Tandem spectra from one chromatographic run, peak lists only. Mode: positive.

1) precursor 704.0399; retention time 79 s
mz  relative abundance [%]
83.0612  22
227.9676  10
324.9673  9
331.1140  11
335.1673  10
359.9784  10
366.9442  11
395.0481  11
410.3984  17
518.0044  13
541.8656  9
555.9518  10
559.2122  14
563.4887  10
576.7046  9
582.0138  7
586.6958  9
589.3953  11
589.7379  16
596.7476  10
601.9694  10
602.0073  12
603.0161  9
622.0484  8
623.0012  11
643.5228  9
644.0067  100
645.0165  10

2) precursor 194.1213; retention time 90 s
mz  relative abundance [%]
78.9984  9
88.9575  11
95.9775  6
96.9379  7
98.0619  7
105.0675  4
107.0479  36
108.9468  7
118.9644  4
120.9049  6
121.0722  10
128.9330  5
129.0651  7
135.0442  100
136.0473  13
140.9617  7
150.9134  5
153.0987  6
157.0142  5
162.9247  6
168.9214  6

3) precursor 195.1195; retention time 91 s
mz  relative abundance [%]
82.9336  8
90.9036  8
95.0488  9
98.0596  9
100.0782  9
107.0506  72
118.9396  10
124.1127  14
124.9799  7
133.0618  6
135.0447  100
136.0955  8
136.9321  6
152.1084  10
154.0718  24
165.9010  10
171.0137  9
176.0828  9
186.9403  5

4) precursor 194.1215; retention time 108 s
mz  relative abundance [%]
80.9430  8
82.9319  7
84.9560  5
90.9023  8
99.0007  10
105.0685  8
106.9929  7
107.0479  48
108.0518  12
112.0415  7
117.9315  8
126.0802  7
127.0056  8
129.0705  6
132.9076  8
133.0170  6
133.0637  7
135.0436  100
136.0472  16
137.0269  5
169.9259  7
170.9161  5
175.0791  6
178.0686  9
192.1371  7

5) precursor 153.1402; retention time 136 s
mz  relative abundance [%]
83.0574  7
84.9594  7
87.9911  12
92.8994  7
96.0776  10
107.0737  11
109.0722  9
120.9050  5
125.1086  6
127.0861  15
132.8844  8
134.9394  6
153.1392  100

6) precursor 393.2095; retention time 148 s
mz  relative abundance [%]
96.0829  6
148.8963  5
174.1037  5
185.0548  9
185.1116  5
193.9681  6
197.0486  6
200.9826  7
211.0441  5
220.1054  5
220.9189  4
232.8991  6
236.9942  5
247.9316  5
252.1802  8
256.9051  7
259.1111  7
275.9305  6
276.9285  7
279.0362  4
285.8759  6
304.1859  4
308.9794  5
309.1467  5
312.9571  4
329.0131  6
334.1798  5
393.2116  100

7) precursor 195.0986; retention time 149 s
mz  relative abundance [%]
81.0699  6
98.0584  7
104.9579  4
106.0636  6
107.0489  31
108.0525  8
116.9870  5
135.0435  100
136.0490  13
149.9294  7
152.9467  6
153.0679  7
164.9130  6
174.9746  5
188.9215  8

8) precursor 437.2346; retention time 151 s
mz  relative abundance [%]
84.9616  11
102.9721  11
110.0789  13
120.0788  8
148.8981  10
174.0443  9
175.0330  14
179.0764  13
197.1019  9
203.1055  10
210.0367  15
215.0504  14
221.0686  8
238.8892  8
262.9726  9
273.0400  12
281.9571  10
323.1255  10
333.0175  9
333.1075  9
336.0351  9
370.9404  8
372.1750  9
377.8436  10
390.9243  12
393.9704  9
417.2907  8
437.2324  100

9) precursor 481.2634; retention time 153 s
mz  relative abundance [%]
109.1003  12
141.0005  14
233.1283  9
236.1798  7
238.9870  10
240.9140  10
270.8201  8
276.9843  9
282.1731  13
286.9185  10
300.9817  12
303.1333  12
308.9724  6
312.9120  11
322.7458  7
346.8460  13
349.0203  17
356.3944  15
394.8408  10
399.0085  6
402.8665  7
426.8675  11
443.0038  8
481.2657  100

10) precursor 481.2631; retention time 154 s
mz  relative abundance [%]
110.0666  9
125.0966  8
143.9838  11
147.1150  10
148.9013  4
180.9223  9
197.0306  8
202.9374  15
204.9496  6
255.9818  10
275.1226  5
292.7916  7
300.0658  11
308.9860  7
318.9091  9
324.3656  9
326.3879  9
348.8665  6
352.0839  9
374.9117  7
374.9501  8
374.9897  5
384.7646  6
391.9739  6
422.7899  12
449.1592  8
479.2322  11
481.2638  100

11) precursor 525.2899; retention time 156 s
mz  relative abundance [%]
147.1151  11
156.0747  10
166.1047  9
181.0399  8
194.9076  8
226.0257  10
230.9064  11
246.9045  11
260.0597  9
263.9991  12
284.1472  11
290.8724  9
304.9720  9
317.0627  9
321.7979  7
324.8998  7
333.8543  7
339.0976  11
340.1756  7
346.9403  11
372.8190  10
392.0394  11
393.1465  11
432.4741  9
441.0995  10
452.1718  9
454.8865  9
525.2914  100

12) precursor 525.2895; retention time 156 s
mz  relative abundance [%]
129.1010  7
145.0211  8
177.0493  6
180.9277  5
199.1239  5
205.0978  11
215.0181  7
230.1107  5
234.9480  9
278.8730  5
285.9840  10
305.7827  5
323.0067  6
337.9579  4
342.8496  6
370.9844  7
382.7351  6
382.8684  5
403.8573  5
416.8779  6
418.7195  7
425.4167  11
449.8562  5
452.7114  6
460.8140  5
480.0186  4
504.1549  5
525.2912  100

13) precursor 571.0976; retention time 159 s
mz  relative abundance [%]
293.0143  14
301.0728  100
302.0758  12

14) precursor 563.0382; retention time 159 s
mz  relative abundance [%]
124.0881  4
156.0116  19
204.0438  7
271.0312  11
279.0897  21
293.0141  100
294.0188  14
295.0068  6
308.9805  10
310.9757  5
311.0250  5
326.9890  11
345.0011  15
363.0106  19

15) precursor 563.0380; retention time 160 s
mz  relative abundance [%]
108.0427  7
156.0102  26
186.0303  11
188.0279  9
200.1399  7
215.1238  9
235.9628  8
250.0003  10
271.0293  15
279.0937  70
280.0891  8
281.0872  12
281.1374  8
283.1138  7
289.1061  8
290.0111  12
293.0123  100
294.0130  31
295.0128  11
295.1161  9
301.0683  9
308.9709  11
344.9973  37
348.0137  8
349.0053  11
363.0110  60
371.0676  11
472.9406  12

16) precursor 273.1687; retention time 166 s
mz  relative abundance [%]
92.0483  51
92.0882  8
93.0508  12
108.0449  100
109.0498  18
112.0071  7
116.0290  22
116.9079  8
118.0207  6
150.9409  8
156.0119  81
158.0100  8
159.0304  8
164.9171  6
175.0244  19
178.8889  6
185.0102  8
188.9133  5
210.9238  7
211.1007  8
213.0544  12
214.9129  5
227.0554  11
229.0447  6
245.0548  5
248.0649  7
250.9026  7
273.1699  8

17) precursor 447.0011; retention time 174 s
mz  relative abundance [%]
80.0497  8
82.9442  7
92.0517  26
93.0505  10
108.0475  12
113.9665  9
129.1011  7
156.0115  100
170.9888  7
193.9659  7
285.0186  30
287.0148  8
288.0263  7
322.9699  18
323.9679  10
324.9717  11
340.9766  17
342.9634  10
342.9959  7
358.9906  44
359.9885  15
377.0018  48
377.0545  7
378.0048  13
378.9999  13
379.9962  12
421.0398  8
445.2904  9

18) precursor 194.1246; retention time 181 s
mz  relative abundance [%]
82.0640  4
84.9590  6
85.9611  7
98.0596  5
107.0484  75
108.0512  6
108.9040  5
108.9566  6
124.9320  10
135.0451  100
136.0460  9
145.0678  6
152.0932  7
152.8905  6
160.9232  8
179.0519  7
192.1027  5

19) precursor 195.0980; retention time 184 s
mz  relative abundance [%]
107.0487  48
108.0524  5
126.0818  7
129.0688  7
129.9776  6
135.0446  100
135.0792  7
136.0430  10
156.0363  5
158.9088  5
164.1098  7
167.1478  5
174.9709  5
179.0133  5
180.0909  8

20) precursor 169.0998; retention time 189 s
mz  relative abundance [%]
75.0257  6
84.9602  100
88.9059  6
96.0825  13
102.9698  13
112.9252  6
123.0918  7
150.8927  7

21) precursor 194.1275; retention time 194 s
mz  relative abundance [%]
79.0551  7
89.9382  5
107.0490  60
109.0641  5
128.9297  6
131.0208  5
135.0441  100
136.0289  11
159.0356  6
162.9178  5
178.9087  5
184.9096  6

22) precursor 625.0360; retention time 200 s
mz  relative abundance [%]
393.9710  4
477.9912  5
540.0068  14
558.0173  5
622.0286  100
623.0322  15

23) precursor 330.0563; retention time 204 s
mz  relative abundance [%]
115.0403  43
129.0538  41
132.0501  32
136.9169  35
140.0143  25
156.0124  63
156.0791  75
172.0377  50
176.9404  31
185.0074  36
188.9203  32
194.9610  28
212.9749  44
217.0467  30
218.9988  40
220.8946  39
224.8915  35
236.9720  26
242.8834  31
246.8540  42
264.9268  32
273.9712  32
279.9119  32
287.0915  40
301.0918  34
306.9080  36
307.0341  38
311.0718  100

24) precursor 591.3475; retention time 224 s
mz  relative abundance [%]
91.0510  4
191.0845  8
233.1325  29
234.1318  4
278.1920  100
279.1920  24
280.1992  8

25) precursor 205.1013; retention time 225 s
mz  relative abundance [%]
84.9602  6
91.0542  5
92.8633  5
114.0429  5
129.0672  7
132.8862  6
134.0336  7
148.9019  5
149.0572  9
154.9581  6
155.0593  7
158.9995  4
160.1145  7
178.0696  9
179.0776  8
189.0719  33
190.0785  15
191.0863  14
192.0910  5
201.0662  5
202.0779  45
203.0850  100
205.1027  66

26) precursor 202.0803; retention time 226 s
mz  relative abundance [%]
115.9809  22
116.9730  38
121.0642  16
128.9462  19
140.9532  45
145.0673  18
150.9541  20
158.9729  21
174.0886  14
176.9847  38
178.9768  18
200.0648  19
200.2386  21
202.0764  100

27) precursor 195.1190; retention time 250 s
mz  relative abundance [%]
83.0492  8
98.0623  17
107.0514  56
108.0553  11
124.0654  5
131.9547  6
134.9426  4
135.0439  100
136.0497  19
145.9392  5
149.1159  5
161.0708  7
169.1390  8
175.0033  4
176.9598  8
188.9775  4

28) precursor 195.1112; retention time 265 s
mz  relative abundance [%]
91.0558  14
94.0360  6
98.0622  9
98.9743  4
105.0696  5
107.0489  74
108.0539  5
132.8978  5
134.0601  8
135.0447  100
135.0914  7
136.1150  5
139.0858  5
147.1049  5
149.1046  4
152.9522  7
171.0472  4
180.1042  5

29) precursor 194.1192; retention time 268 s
mz  relative abundance [%]
105.0713  11
107.0489  91
108.0522  6
134.9652  13
135.0431  100
136.0490  11
136.0859  7
137.0505  8
137.0720  5
154.0756  15
164.0427  8
168.1164  9

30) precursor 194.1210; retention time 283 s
mz  relative abundance [%]
94.9446  9
97.9905  9
98.0618  15
107.0488  93
119.0875  9
123.9363  12
135.0014  9
135.0447  100
136.0484  25
137.0290  5
137.0461  11
141.9678  7
146.0211  12
163.1246  8
194.1183  34

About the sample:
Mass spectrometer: maXis
Run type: pooled QC
Method: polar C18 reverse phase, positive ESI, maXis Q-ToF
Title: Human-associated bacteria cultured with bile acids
